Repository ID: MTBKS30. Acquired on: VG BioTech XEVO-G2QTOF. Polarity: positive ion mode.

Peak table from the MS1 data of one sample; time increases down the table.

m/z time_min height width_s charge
289.145 11.90 4.6e2 1 -
340.355 11.90 4.1e2 1 -
104.110 11.90 3.9e2 1 -
153.137 11.91 6.9e2 2 -
526.319 11.91 2.9e2 1 -
335.200 11.91 5.0e2 1 -
548.329 11.92 3.2e2 1 1
289.138 11.93 4.0e2 2 -
335.192 11.93 5.4e2 1 -
240.161 11.93 4.7e2 3 -
349.176 11.93 4.9e2 4 -
236.963 11.93 3.9e2 3 -
881.590 11.94 4.3e2 4 1
130.157 11.94 3.6e2 4 -
143.127 11.94 3.2e2 3 -
245.113 11.94 7.5e2 4 -
146.978 11.94 5.1e2 3 -
526.320 11.96 4.1e2 2 -
234.963 11.96 4.1e2 4 -
367.191 11.97 3.8e2 3 -
882.589 11.97 3.1e2 3 -
837.573 11.97 7.8e2 3 -
136.020 11.97 3.2e2 0 -
236.142 11.97 4.9e2 4 -
749.525 11.97 6.4e2 1 1
881.602 11.97 6.2e2 2 -
367.185 11.98 3.9e2 2 -
146.984 11.98 3.6e2 1 -
794.557 11.98 3.1e2 1 -
365.167 11.98 3.0e2 1 -
749.508 11.98 5.9e2 3 -
143.123 11.98 3.7e2 4 -
254.154 11.98 3.4e2 4 -
882.615 11.98 3.0e2 2 -
124.086 11.98 6.0e2 4 -
351.191 11.99 4.2e2 5 -
335.203 11.99 5.4e2 1 -
793.523 11.99 4.8e2 1 1
526.319 11.99 4.5e2 1 -
684.561 12.00 3.4e2 1 -
617.420 12.00 3.0e2 0 -
749.528 12.00 6.4e2 2 1
617.441 12.00 5.5e2 1 -
705.490 12.00 6.4e2 2 1
351.198 12.00 3.9e2 1 1
171.148 12.00 5.4e2 8 -
289.142 12.00 5.3e2 1 -
170.098 12.00 3.2e2 2 -
146.982 12.01 3.6e2 1 -
104.107 12.01 6.2e2 5 -
234.968 12.01 4.4e2 1 -
881.589 12.01 3.7e2 1 1
236.960 12.01 3.6e2 2 -
617.452 12.01 3.7e2 1 -
111.022 12.01 3.0e2 1 -
705.506 12.02 3.9e2 1 -
838.577 12.02 3.4e2 1 1
289.137 12.02 4.3e2 2 -
573.416 12.02 4.1e2 1 -
837.572 12.02 5.5e2 2 -
349.179 12.03 5.0e2 1 -
143.125 12.03 3.4e2 5 -
837.564 12.03 6.7e2 1 1
749.516 12.03 7.4e2 5 1
153.138 12.03 7.0e2 6 -
881.598 12.03 4.5e2 0 -
793.551 12.03 5.9e2 2 -
617.437 12.03 5.3e2 2 -
367.185 12.04 4.1e2 2 -
529.394 12.04 3.8e2 2 1
793.528 12.04 4.0e2 1 -
881.594 12.04 2.9e2 1 -
640.532 12.04 3.2e2 2 1
367.192 12.04 4.7e2 1 -
240.157 12.04 3.5e2 3 -
485.365 12.04 3.0e2 1 -
617.431 12.05 4.6e2 2 -
170.094 12.05 3.4e2 1 -
124.086 12.05 7.0e2 8 -
111.020 12.05 3.8e2 1 -
705.480 12.05 3.4e2 1 -
529.384 12.05 3.3e2 2 1
202.180 12.05 3.0e2 2 -
485.361 12.06 3.9e2 2 -
236.143 12.06 4.4e2 1 -
661.481 12.06 3.8e2 1 -
335.200 12.06 5.6e2 1 -
793.525 12.06 3.3e2 1 -
158.117 12.06 3.0e2 2 -
146.981 12.06 4.8e2 4 -
367.192 12.07 3.7e2 1 -
289.142 12.07 5.2e2 3 -
351.192 12.07 4.8e2 1 -
254.156 12.07 4.1e2 2 -
793.558 12.08 4.1e2 1 -
240.159 12.08 3.7e2 1 -
170.095 12.08 3.0e2 2 -
661.446 12.08 3.1e2 1 -
365.169 12.08 4.2e2 3 -
529.383 12.08 3.1e2 1 -
349.176 12.08 5.3e2 2 -
705.502 12.08 2.9e2 1 -
349.179 12.08 5.3e2 1 -
130.158 12.09 5.9e2 3 -
143.126 12.09 3.3e2 2 -
354.411 12.09 3.0e2 2 -
351.198 12.09 3.0e2 1 1
529.393 12.09 2.9e2 3 -
254.151 12.10 3.8e2 1 -
234.963 12.10 4.8e2 2 -
466.330 12.10 4.0e2 1 -
335.197 12.11 4.5e2 3 -
111.021 12.11 3.1e2 1 -
200.129 12.11 3.0e2 1 -
466.337 12.11 7.1e2 4 -
146.979 12.12 5.5e2 3 -
351.194 12.12 4.6e2 2 -
367.185 12.12 3.9e2 3 -
234.966 12.13 5.2e2 3 -
240.158 12.13 4.2e2 2 -
367.188 12.13 3.4e2 1 -
153.135 12.13 4.9e2 1 -
236.959 12.13 4.8e2 2 -
236.968 12.13 3.1e2 1 -
365.172 12.13 3.1e2 1 -
254.157 12.14 3.4e2 3 -
338.341 12.14 3.5e2 2 -
367.184 12.14 3.6e2 1 -
146.982 12.14 4.2e2 3 -
349.179 12.14 3.6e2 1 -
289.142 12.15 5.2e2 5 -
467.337 12.15 3.1e2 1 -
365.166 12.15 3.0e2 1 -
289.137 12.16 4.0e2 1 -
171.150 12.16 5.9e2 2 -
100.076 12.16 3.0e2 3 -
153.140 12.16 6.3e2 1 -
158.118 12.17 2.9e2 1 -
254.152 12.17 4.0e2 2 -
367.189 12.17 3.5e2 1 -
349.171 12.17 3.3e2 1 -
231.102 12.17 3.1e2 1 -
236.959 12.17 3.0e2 1 -
240.160 12.17 3.5e2 2 -
236.145 12.18 4.2e2 4 -
234.964 12.18 5.0e2 2 -
353.209 12.18 3.3e2 1 -
171.149 12.18 5.5e2 3 -
466.345 12.18 3.8e2 2 -
335.198 12.19 7.0e2 2 -
236.963 12.19 4.1e2 3 -
153.137 12.19 6.2e2 3 -
240.164 12.19 3.7e2 2 -
466.337 12.19 3.7e2 1 -
245.115 12.20 7.4e2 1 -
234.960 12.20 3.9e2 1 -
153.135 12.21 4.8e2 1 -
351.191 12.21 3.9e2 1 -
354.412 12.21 3.6e2 1 -
202.181 12.21 3.5e2 1 -
363.156 12.21 2.9e2 2 -
240.158 12.21 3.7e2 1 -
381.166 12.22 2.9e2 1 -
171.151 12.22 4.9e2 1 -
351.196 12.22 4.2e2 4 -
234.965 12.22 6.5e2 2 -
465.338 12.22 5.6e2 1 -
349.172 12.23 4.3e2 2 -
351.185 12.23 3.7e2 1 -
465.334 12.24 4.0e2 1 -
338.343 12.24 3.6e2 1 -
351.190 12.25 4.2e2 2 -
289.140 12.26 6.4e2 5 -
367.192 12.26 3.9e2 2 -
187.126 12.26 3.7e2 1 -
111.020 12.26 3.4e2 3 -
153.139 12.27 6.1e2 4 -
225.167 12.27 3.5e2 1 -
143.129 12.27 3.2e2 1 -
144.986 12.27 4.7e2 1 -
170.096 12.28 3.0e2 2 -
254.153 12.28 4.0e2 4 -
240.161 12.28 4.2e2 2 -
234.964 12.29 6.7e2 6 -
363.160 12.29 3.3e2 1 -
351.193 12.29 3.6e2 2 -
367.188 12.29 3.8e2 2 -
153.137 12.30 5.1e2 1 -
143.126 12.30 3.1e2 1 -
225.172 12.30 2.9e2 3 -
236.963 12.31 5.9e2 6 -
171.149 12.31 5.6e2 5 -
236.143 12.31 5.3e2 6 -
367.183 12.31 3.9e2 1 -
335.197 12.32 4.5e2 1 -
202.179 12.32 3.4e2 1 -
236.959 12.32 3.1e2 1 -
335.201 12.33 5.2e2 1 -
367.190 12.33 3.9e2 1 -
363.160 12.33 3.1e2 2 -
289.141 12.33 4.6e2 2 -
349.177 12.33 4.8e2 1 -
254.156 12.34 4.1e2 6 -
171.144 12.34 3.0e2 1 -
335.197 12.34 5.4e2 1 -
153.137 12.35 7.1e2 3 -
351.189 12.35 4.1e2 2 -
367.194 12.35 2.9e2 1 -
399.196 12.35 3.0e2 1 -
349.180 12.36 5.7e2 1 1
351.195 12.36 3.1e2 1 1
236.144 12.36 5.4e2 3 -
349.174 12.36 4.6e2 2 1
365.174 12.36 3.1e2 2 -
365.168 12.37 3.3e2 1 -
234.965 12.37 5.9e2 1 -
245.118 12.37 6.8e2 1 -
171.145 12.37 4.0e2 1 -
338.337 12.37 3.0e2 1 -
240.163 12.38 3.7e2 3 -
335.199 12.39 5.7e2 1 -
349.180 12.39 4.8e2 1 -
354.409 12.39 4.2e2 0 -
102.124 12.39 6.6e2 1 -
289.139 12.39 6.3e2 4 -
236.961 12.39 4.4e2 1 -
236.140 12.39 3.5e2 1 -
367.186 12.40 4.3e2 4 -
234.963 12.40 5.9e2 3 -
365.168 12.40 3.6e2 1 -
349.184 12.40 4.3e2 1 -
254.152 12.40 3.0e2 1 -
363.156 12.40 3.2e2 1 -
236.963 12.41 5.8e2 3 -
254.156 12.41 2.9e2 2 -
240.160 12.41 4.5e2 1 -
353.207 12.41 3.0e2 1 -
171.148 12.41 4.9e2 5 -
351.197 12.41 3.3e2 2 1
202.182 12.42 3.2e2 1 -
100.075 12.42 3.5e2 1 -
399.197 12.42 2.9e2 2 -
351.191 12.43 5.0e2 1 1
525.220 12.43 3.7e2 1 -
234.961 12.43 6.5e2 1 -
245.110 12.43 5.0e2 1 -
366.370 12.44 3.0e2 5 -
236.143 12.44 5.7e2 1 -
240.156 12.44 4.2e2 1 -
335.199 12.44 4.8e2 1 -
236.960 12.45 4.8e2 2 -
245.115 12.45 7.9e2 10 -
349.178 12.45 5.5e2 4 -
560.093 12.45 3.5e2 4 -
536.173 12.46 4.5e2 3 -
254.152 12.46 4.8e2 3 -
569.359 12.46 4.7e2 2 -
351.198 12.46 3.7e2 3 -
558.096 12.46 7.1e2 5 -
559.093 12.48 5.5e2 3 -
335.201 12.49 5.0e2 4 -
353.211 12.49 3.4e2 1 -
538.166 12.49 3.2e2 2 -
234.963 12.49 6.8e2 3 -
236.964 12.49 5.2e2 3 -
536.165 12.49 5.2e2 5 -
559.084 12.49 3.6e2 1 -
354.404 12.50 3.9e2 1 -
153.140 12.50 5.7e2 1 -
236.960 12.51 5.0e2 1 -
363.153 12.51 3.5e2 1 1
367.190 12.51 4.9e2 3 -
365.171 12.51 3.4e2 2 -
240.160 12.51 3.2e2 1 -
289.142 12.52 6.7e2 3 -
525.227 12.52 3.0e2 4 -
367.182 12.52 3.3e2 1 -
365.175 12.52 3.7e2 2 -
569.366 12.52 3.0e2 2 -
354.409 12.53 3.0e2 1 -
351.191 12.53 4.1e2 2 -
146.977 12.53 3.0e2 1 -
207.160 12.53 3.0e2 1 -
171.149 12.53 4.5e2 3 -
111.020 12.53 3.0e2 1 -
349.177 12.54 4.7e2 6 1
335.197 12.54 4.7e2 3 -
367.180 12.54 3.2e2 1 -
354.408 12.55 3.4e2 1 -
225.166 12.55 3.2e2 1 -
289.140 12.55 4.9e2 2 -
351.192 12.56 3.9e2 1 -
558.105 12.56 3.3e2 1 -
365.167 12.56 3.6e2 1 -
187.125 12.56 2.9e2 1 -
240.158 12.57 5.1e2 3 -
335.199 12.58 5.0e2 3 -
130.159 12.58 6.9e2 4 -
225.169 12.58 3.2e2 1 -
254.153 12.58 5.5e2 1 -
200.163 12.58 3.6e2 1 -
245.114 12.59 7.2e2 5 -
231.100 12.59 3.1e2 2 -
367.185 12.59 4.7e2 1 -
225.172 12.60 3.6e2 1 -
240.160 12.60 5.9e2 2 -
367.190 12.60 4.6e2 1 -
365.163 12.60 3.3e2 1 -
236.144 12.61 5.6e2 4 -
254.151 12.61 5.2e2 1 -
245.113 12.61 6.5e2 1 -
367.191 12.62 3.3e2 1 -
202.180 12.62 6.0e2 6 -
236.961 12.63 4.9e2 3 -
240.160 12.63 4.9e2 1 -
349.182 12.63 3.8e2 1 -
351.198 12.63 3.6e2 1 -
289.135 12.63 4.0e2 1 -
335.193 12.63 3.5e2 1 -
184.134 12.64 3.2e2 3 -
335.203 12.65 3.9e2 1 -
289.144 12.65 4.2e2 1 -
236.964 12.65 5.4e2 3 -
351.192 12.65 3.4e2 1 -
367.190 12.65 3.4e2 2 -
234.964 12.65 5.6e2 2 -
245.110 12.66 3.6e2 1 -
349.176 12.66 4.6e2 1 -
240.158 12.66 5.0e2 2 -
349.182 12.67 3.4e2 1 -
254.159 12.67 3.1e2 1 -
234.960 12.67 5.1e2 1 -
351.188 12.67 3.9e2 1 -
225.170 12.68 3.0e2 1 -
234.970 12.68 3.2e2 1 -
236.958 12.68 3.1e2 1 -
351.193 12.68 3.9e2 2 -
363.157 12.68 3.1e2 2 -
254.150 12.69 4.1e2 4 -
289.142 12.69 4.7e2 3 1
129.066 12.69 3.0e2 1 -
353.208 12.69 3.2e2 1 -
234.962 12.70 5.0e2 1 -
349.177 12.70 5.4e2 3 -
234.959 12.70 5.8e2 1 -
240.156 12.70 3.1e2 1 -
353.214 12.70 3.0e2 1 -
130.160 12.71 3.1e2 3 -
367.185 12.71 3.0e2 1 -
335.197 12.71 5.3e2 5 -
245.115 12.72 8.0e2 7 -
143.125 12.73 5.8e2 1 -
236.962 12.73 6.4e2 4 -
365.171 12.73 3.6e2 4 -
353.208 12.73 3.2e2 1 -
349.180 12.73 5.1e2 1 -
367.191 12.73 3.1e2 1 -
236.141 12.73 3.7e2 1 -
254.155 12.73 2.9e2 1 -
234.966 12.74 5.7e2 0 -
171.149 12.74 5.0e2 4 -
236.964 12.74 4.8e2 1 -
236.144 12.75 4.0e2 2 -
381.169 12.75 2.9e2 2 -
289.142 12.75 4.9e2 1 -
363.147 12.75 3.6e2 0 -
245.113 12.75 7.2e2 1 -
236.960 12.75 4.7e2 1 -
289.145 12.76 5.5e2 1 1
245.118 12.76 6.5e2 0 1
171.146 12.76 4.2e2 1 -
202.178 12.76 3.5e2 1 -
153.140 12.76 3.5e2 1 -
104.110 12.76 5.3e2 1 -
146.980 12.76 7.0e2 2 -
367.191 12.76 3.4e2 1 -
349.173 12.76 4.2e2 1 -
153.137 12.77 3.0e2 1 -
286.909 12.77 7.4e2 1 -
341.903 12.77 6.1e2 2 -
523.854 12.77 3.6e2 0 -
543.139 12.77 3.5e2 1 -
226.012 12.77 7.2e2 1 -
158.117 12.77 7.0e2 1 -
383.070 12.77 6.9e2 1 -
337.091 12.77 5.7e2 1 -
438.046 12.77 5.4e2 1 -
268.947 12.77 5.1e2 1 -
132.138 12.77 4.3e2 0 -
158.080 12.77 3.9e2 1 -
118.086 12.77 3.2e2 1 -
321.124 12.77 2.9e2 1 -
411.102 12.78 7.3e2 1 -
182.020 12.78 7.2e2 1 -
91.006 12.78 6.9e2 1 -
99.969 12.78 6.0e2 1 -
249.044 12.78 5.7e2 1 -
249.119 12.78 5.4e2 1 -
425.157 12.78 5.1e2 1 -
179.999 12.78 4.8e2 2 -
